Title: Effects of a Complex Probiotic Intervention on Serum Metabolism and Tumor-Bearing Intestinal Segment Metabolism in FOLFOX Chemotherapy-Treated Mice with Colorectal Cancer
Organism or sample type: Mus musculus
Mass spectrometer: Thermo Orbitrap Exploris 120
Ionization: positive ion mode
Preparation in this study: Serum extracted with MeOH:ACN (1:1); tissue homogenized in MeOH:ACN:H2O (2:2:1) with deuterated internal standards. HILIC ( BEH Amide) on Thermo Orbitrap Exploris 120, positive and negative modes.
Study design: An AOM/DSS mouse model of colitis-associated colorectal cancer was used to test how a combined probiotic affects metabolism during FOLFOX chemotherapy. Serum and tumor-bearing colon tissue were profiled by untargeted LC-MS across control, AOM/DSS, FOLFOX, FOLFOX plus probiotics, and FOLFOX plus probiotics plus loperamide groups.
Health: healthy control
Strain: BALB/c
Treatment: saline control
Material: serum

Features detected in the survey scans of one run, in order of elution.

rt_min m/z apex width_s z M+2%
4.15 293.098 1.8e5 4 - -
4.15 244.191 1.2e5 86 - -
4.15 212.165 8.0e4 85 - -
4.15 155.046 7.1e4 22 - -
4.15 294.836 7.0e4 4 - -
4.15 414.786 6.7e4 5 - -
4.15 215.081 6.4e4 5 - -
4.15 89.035 6.3e4 8 - -
4.15 312.155 5.9e4 4 - -
4.16 84.044 1.1e6 5 - -
4.16 226.084 1.0e6 5 - -
4.16 154.074 8.1e5 7 - -
4.16 148.061 6.8e5 8 - -
4.16 235.092 5.0e5 4 - -
4.16 309.129 4.4e5 3 1 -
4.16 132.066 3.1e5 7 - -
4.16 166.053 2.3e5 6 - -
4.16 114.055 2.2e5 31 - -
4.16 336.087 2.1e5 5 - -
4.16 262.103 2.0e5 3 - -
4.16 337.143 1.7e5 108 1 -
4.16 298.101 1.6e5 5 - -
4.16 213.066 1.4e5 51 - -
4.16 164.045 1.3e5 8 - -
4.16 259.093 1.3e5 4 - -
4.16 202.071 1.3e5 7 - -
4.16 166.086 1.3e5 109 - -
4.16 148.074 1.3e5 8 - -
4.16 175.072 1.1e5 9 - -
4.16 182.081 9.6e4 54 - -
4.16 496.340 8.4e4 7 - -
4.16 408.180 7.0e4 95 - -
4.16 213.087 7.0e4 4 - -
4.17 176.103 2.6e6 5 1 1
4.17 159.077 9.9e5 5 - -
4.17 305.146 8.4e5 3 1 -
4.17 164.921 2.1e5 9 - -
4.17 284.870 1.7e5 5 - -
4.17 300.844 1.2e5 5 - -
4.17 156.088 1.2e5 10 - -
4.17 150.058 1.1e5 14 - -
4.17 142.061 8.1e4 13 - -
4.17 188.071 5.7e4 12 - -
4.17 218.092 5.7e4 13 - -
4.17 205.097 5.6e4 18 - -
4.17 139.050 5.1e4 97 - -
4.19 180.895 1.2e5 16 - -
4.19 365.174 1.1e5 9 - -
4.19 111.067 6.1e4 46 - -
4.19 306.852 5.9e4 5 - -
4.19 322.826 5.7e4 6 - -
4.19 285.119 5.6e4 8 - -
4.19 271.129 5.3e4 20 - -
4.19 135.121 5.1e4 116 - -
4.20 170.093 2.7e6 59 1 -
4.20 203.139 3.6e5 10 1 -
4.20 174.135 3.0e5 9 - -
4.20 247.129 2.1e5 12 1 -
4.20 232.141 1.9e5 6 - -
4.20 168.077 1.2e5 53 - -
4.20 163.050 7.8e4 52 - -
4.20 211.192 6.3e4 33 - -
4.21 174.099 1.2e5 13 - -
4.21 198.085 7.9e4 14 - -
4.23 351.159 1.4e5 9 - -
4.23 156.088 1.3e5 10 - -
4.23 233.113 9.5e4 4 - -
4.23 143.082 9.4e4 80 - -
4.23 204.134 8.5e4 16 - -
4.23 253.202 6.9e4 62 - -
4.24 180.088 2.9e5 4 - -
4.24 327.080 2.5e5 3 - -
4.24 173.021 9.2e4 12 - -
4.24 182.058 5.3e4 3 - -
4.25 212.043 1.0e5 3 - -
4.25 429.211 6.3e4 27 - -
4.27 186.099 1.1e5 15 - -
4.28 266.160 2.9e5 5 - -
4.28 304.162 5.2e4 5 - -
4.31 597.786 9.1e4 4 2 -
4.31 144.928 5.7e4 38 - -
4.33 128.954 8.5e4 31 - -
4.33 551.239 6.1e4 5 - -
4.35 156.949 9.4e4 30 - -
4.36 140.093 4.5e5 21 1 -
4.36 250.178 1.2e5 47 - -
4.37 198.135 2.1e5 5 - -
4.37 257.100 5.3e4 78 - -
4.40 239.187 6.0e4 50 - -
4.40 269.115 5.1e4 5 - -
4.41 158.104 8.9e4 18 - -
4.43 404.175 4.3e5 6 1 -
4.43 255.134 2.3e5 12 1 -
4.45 712.832 1.3e5 5 2 -
4.45 662.308 1.3e5 3 2 -
4.45 332.193 6.2e4 8 - -
4.47 337.172 2.0e6 11 1 2
4.47 225.124 6.0e5 10 1 -
4.47 156.068 1.2e5 12 - -
4.47 239.139 8.6e4 19 - -
4.47 172.923 7.0e4 32 - -
4.47 107.967 6.3e4 41 - -
4.47 156.065 5.3e4 22 - -
4.48 295.150 1.7e5 14 - -
4.52 110.071 1.4e6 15 - -
4.52 156.069 1.4e5 13 - -
4.52 783.335 1.2e5 2 - -
4.52 791.848 5.7e4 3 - -
4.54 233.150 4.2e5 4 - -
4.54 156.070 1.8e5 6 - -
4.54 790.882 8.2e4 5 - -
4.56 820.869 1.2e6 5 2 -
4.56 861.386 1.5e5 3 2 -
4.56 219.134 7.3e4 9 - -
4.56 263.160 7.1e4 27 - -
4.58 770.345 2.9e5 5 2 -
4.58 359.125 2.3e5 41 1 -
4.58 831.860 2.2e5 6 2 -
4.58 291.155 1.6e5 13 - -
4.58 178.059 1.2e5 28 - -
4.58 446.136 5.7e4 21 - -
4.58 969.928 5.7e4 6 - -
4.58 842.849 5.1e4 4 2 -
4.59 971.375 1.1e5 30 - -
4.59 781.336 5.7e4 5 - -
4.60 898.920 6.9e5 5 2 -
4.60 1093.293 2.4e5 34 - -
4.60 606.943 1.7e5 5 3 -
4.60 599.615 1.4e5 5 3 -
4.60 375.099 1.4e5 38 - -
4.60 909.910 7.7e4 4 2 -
4.60 288.087 7.3e4 43 - -
4.60 969.595 7.1e4 8 - -
4.60 1098.538 6.9e4 17 - -
4.60 280.092 6.6e4 13 - -
4.60 1091.665 5.9e4 8 - -
4.60 1091.539 5.4e4 14 - -
4.62 848.396 2.0e5 5 2 -
4.62 1093.541 2.0e5 22 - -
4.62 205.118 1.4e5 15 - -
4.62 386.124 1.0e5 21 - -
4.62 266.173 9.7e4 47 - -
4.62 1096.163 9.6e4 18 - -
4.62 430.162 9.4e4 20 - -
4.62 969.483 9.0e4 10 - -
4.62 309.043 5.2e4 16 - -
4.63 184.073 2.7e6 7 1 -
4.63 304.162 5.3e5 9 1 -
4.63 982.989 4.2e5 3 - -
4.63 982.739 3.7e5 3 2 -
4.63 262.051 3.2e5 7 - -
4.63 281.048 2.8e5 17 - -
4.63 983.491 2.1e5 3 - -
4.63 982.488 2.1e5 3 - -
4.63 977.494 1.7e5 4 - -
4.63 977.244 1.5e5 3 2 -
4.63 988.485 1.3e5 3 - -
4.63 988.234 1.3e5 4 2 -
4.63 206.055 9.6e4 7 - -
4.63 402.098 8.0e4 40 - -
4.63 976.991 6.1e4 3 - -
4.64 1093.666 1.7e5 13 1 -
4.64 217.155 1.2e5 21 - -
4.64 1092.166 1.1e5 10 - -
4.64 1094.040 8.5e4 13 1 106
4.64 884.390 8.2e4 6 1 -
4.64 297.022 6.6e4 21 - -
4.64 316.979 6.5e4 21 - -
4.64 1089.913 6.5e4 12 - -
4.64 1090.039 5.4e4 9 - -
4.65 293.171 1.8e5 16 - -
4.65 1093.790 1.5e5 14 1 79
4.65 1095.542 1.3e5 13 2 -
4.65 239.001 1.2e5 23 - -
4.65 307.150 1.1e5 17 - -
4.65 1092.041 9.4e4 9 2 -
4.65 1094.165 8.3e4 9 2 -
4.65 275.160 8.1e4 14 - -
4.65 1094.290 7.7e4 10 2 -
4.65 1090.163 7.6e4 16 - -
4.65 1098.164 7.3e4 11 - -
4.65 972.040 7.0e4 35 - -
4.65 974.262 6.2e4 32 - -
4.65 159.113 6.1e4 80 - -
4.65 1096.663 5.8e4 14 1 -
4.65 1091.790 5.3e4 13 - -
4.67 1095.915 1.2e5 13 1 48
4.67 1091.915 1.1e5 6 2 -
4.67 1098.289 1.1e5 9 - -
4.67 973.929 8.9e4 11 - -
4.67 241.031 7.5e4 20 - -
4.67 1097.539 5.7e4 13 2 -
4.67 1100.286 5.7e4 9 - -
4.67 252.157 5.5e4 84 - -
4.68 276.155 3.8e5 9 1 -
4.68 1092.293 1.4e5 9 - -
4.68 974.040 9.0e4 27 - -
4.68 974.371 5.1e4 11 - -
4.69 110.071 1.5e6 10 - -
4.69 156.084 1.6e5 14 - -
4.69 1090.417 1.2e5 13 - -
4.69 973.818 8.4e4 13 3 -
4.69 247.165 8.1e4 17 - -
4.69 1090.292 7.9e4 14 - -
4.69 1096.412 7.6e4 17 - -
4.69 294.174 5.6e4 78 - -
4.71 198.135 6.8e4 4 - -
4.71 973.266 6.7e4 28 - -
4.71 223.045 6.3e4 84 - -
4.72 221.150 5.4e5 15 1 -
4.72 375.224 4.6e5 2 - -
4.72 289.140 1.9e5 28 1 -
4.72 203.140 1.1e5 5 - -
4.72 427.095 9.7e4 19 - -
4.72 1094.538 6.3e4 15 - -
4.73 147.077 1.3e6 11 - -
4.73 124.087 1.1e5 65 - -
4.73 399.145 1.0e5 27 - -
4.75 95.060 1.0e5 71 - -
4.75 204.147 8.9e4 14 - -
4.75 613.159 6.8e4 19 - -
4.76 110.071 1.6e6 30 - -
4.76 242.642 1.1e6 3 2 -
4.76 484.277 1.9e5 3 - -
4.76 82.053 5.6e4 51 - -
4.79 157.074 2.5e5 52 - -
4.79 318.130 1.6e5 65 - -
4.80 111.075 8.7e4 47 - -
4.81 115.087 1.2e6 23 1 -
4.81 205.155 5.2e5 14 1 -
4.81 70.065 3.9e5 5 - -
4.81 218.150 2.3e5 14 - -
4.83 175.144 8.8e4 43 - -
4.83 200.023 6.4e4 65 - -
4.84 279.686 1.3e5 8 - -
4.85 126.091 5.3e4 28 - -
4.86 188.139 6.3e5 13 1 -
4.86 70.065 4.4e5 26 - -
4.86 876.440 1.1e5 22 - -
4.86 175.102 9.5e4 9 - -
4.88 175.111 4.7e5 20 - -
4.88 971.708 1.4e5 36 - -
4.88 1091.416 6.2e4 40 - -
4.88 220.926 6.2e4 34 - -
4.89 151.062 9.5e4 101 - -
4.89 973.488 8.5e4 26 - -
4.89 874.839 6.8e4 27 - -
4.90 191.139 1.6e6 17 1 -
4.90 240.111 3.5e5 3 - -
4.90 174.124 3.3e5 13 - -
4.90 1092.795 2.7e5 40 - -
4.90 971.819 1.6e5 8 - -
4.90 876.340 1.3e5 16 - -
4.90 1095.416 1.3e5 11 - -
4.90 876.241 1.3e5 13 2 -
4.90 272.018 9.3e4 45 - -
4.90 971.264 8.7e4 29 3 -
4.90 1091.292 8.5e4 31 - -
4.90 969.817 7.4e4 18 - -
4.90 976.371 5.0e4 28 - -
4.91 175.127 2.9e5 24 - -
4.91 1093.169 2.5e5 38 - -
4.91 177.123 2.3e5 25 - -
4.91 1090.918 1.7e5 12 - -
4.91 1090.793 1.7e5 40 - -
4.91 521.272 1.5e5 9 - -
4.91 175.106 1.5e5 23 - -
4.91 1090.668 1.5e5 34 - -
4.91 260.197 1.4e5 4 - -
4.91 876.140 1.1e5 34 - -
4.91 874.638 1.1e5 13 - -
4.91 521.021 1.0e5 10 2 -
4.91 175.143 8.9e4 3 - -
4.91 973.377 6.9e4 19 - -
4.91 260.172 6.3e4 15 - -
4.91 1097.789 5.9e4 10 - -
4.92 189.135 1.3e6 23 1 -
4.92 158.092 3.4e5 23 - -
4.92 319.161 2.9e5 20 1 -
4.92 130.097 2.6e5 27 - -
4.92 157.108 1.5e5 24 - -
4.92 197.101 7.8e4 19 - -
4.92 875.941 5.9e4 31 - -
4.92 876.937 5.9e4 27 - -
4.94 253.096 7.1e4 23 - -
4.95 1090.543 1.5e5 29 2 -
4.95 191.077 1.2e5 16 - -
4.95 297.145 1.2e5 37 - -
4.95 1091.167 9.3e4 14 - -
4.95 1094.413 6.1e4 7 - -
4.95 1097.410 5.9e4 10 - -
4.95 973.156 5.5e4 21 - -
4.96 129.102 2.6e5 33 - -
4.96 131.090 1.6e5 18 - -
4.96 188.176 8.9e4 70 - -
4.96 969.594 6.7e4 12 - -
4.97 1092.670 2.3e5 38 - -
4.97 971.486 1.6e5 23 - -
4.97 144.102 1.3e5 47 - -
4.97 874.337 9.0e4 13 - -
4.97 973.708 8.9e4 18 - -
4.97 973.598 8.6e4 18 - -
4.99 176.116 7.3e5 25 - -
4.99 876.041 1.3e5 9 2 -
4.99 874.537 1.1e5 11 - -
4.99 876.637 1.1e5 16 - -
4.99 874.437 1.1e5 25 - -
4.99 169.095 1.1e5 12 - -
4.99 874.238 9.2e4 7 2 -
4.99 391.961 8.3e4 39 - -
5.00 130.086 2.3e6 19 - -
5.00 84.081 6.9e5 20 1 -
5.00 175.132 2.0e5 15 - -
5.01 357.250 1.1e6 5 1 -
5.01 179.128 1.7e5 5 - -
5.01 106.086 1.5e5 102 - -
5.01 148.110 6.5e4 16 - -
5.02 161.129 1.9e6 13 1 -
5.02 208.156 1.8e5 14 - -
5.02 1038.898 5.7e4 15 - -
5.02 1096.538 5.0e4 11 - -
5.05 83.060 1.1e6 80 - -
5.05 876.836 7.5e4 13 - -
5.05 972.150 5.4e4 32 - -
5.06 369.250 1.1e5 5 - -
5.06 108.044 5.0e4 54 - -
5.09 175.143 5.3e5 11 1 -
5.09 109.076 1.1e5 76 - -
5.09 273.145 6.5e4 27 - -
5.10 298.187 1.8e5 13 - -
5.10 1038.771 6.1e4 26 - -
5.10 1095.170 5.2e4 14 - -
5.11 309.166 2.0e6 26 1 -
5.11 151.626 1.3e5 5 - -
5.11 230.175 5.7e4 99 - -
5.12 104.071 5.8e5 93 - -
5.12 146.081 2.2e5 105 - -
5.12 228.090 1.1e5 36 - -
5.12 158.165 6.8e4 79 - -
5.12 237.164 5.4e4 67 - -
5.14 74.060 5.6e5 53 - -
5.14 152.071 1.4e5 118 - -
5.15 156.070 1.1e5 7 - -
5.15 197.989 9.7e4 59 - -
5.16 316.188 5.7e4 81 - -
5.17 174.973 5.7e4 49 - -
5.19 175.096 5.1e4 9 - -
5.20 275.278 1.2e5 40 - -
5.21 156.069 8.9e4 11 - -
5.21 263.176 5.9e4 98 - -
5.21 246.243 5.4e4 57 - -
5.23 202.180 1.1e5 111 - -
5.24 206.152 8.2e4 10 - -
5.24 156.070 7.7e4 6 - -
5.24 317.115 5.9e4 48 - -
5.25 83.060 1.4e6 27 - -
5.25 301.141 1.2e5 89 - -
5.25 99.092 9.7e4 27 - -
5.25 230.248 5.5e4 14 - -
5.27 151.123 7.6e4 30 - -
5.27 191.154 7.5e4 19 - -
5.28 165.139 7.0e4 26 - -
5.28 616.177 6.9e4 17 - -
5.31 122.081 9.2e5 83 1 -
5.31 120.081 1.5e5 23 - -
5.31 177.139 7.8e4 25 - -
5.31 106.065 6.2e4 23 - -
5.31 680.481 5.8e4 8 1 -
5.33 663.454 6.0e4 8 1 -
5.33 276.207 5.5e4 16 - -
5.38 289.072 5.7e4 38 - -
5.38 205.170 5.6e4 17 - -
5.43 130.159 4.3e5 15 1 -
5.43 183.149 5.3e4 33 - -
5.45 246.197 8.3e4 22 - -
5.47 260.212 9.1e4 18 1 -
5.54 250.988 1.1e5 26 - -
5.72 338.342 2.7e5 26 1 -
5.78 647.460 1.5e5 22 1 -
5.98 74.097 2.0e6 6 - -
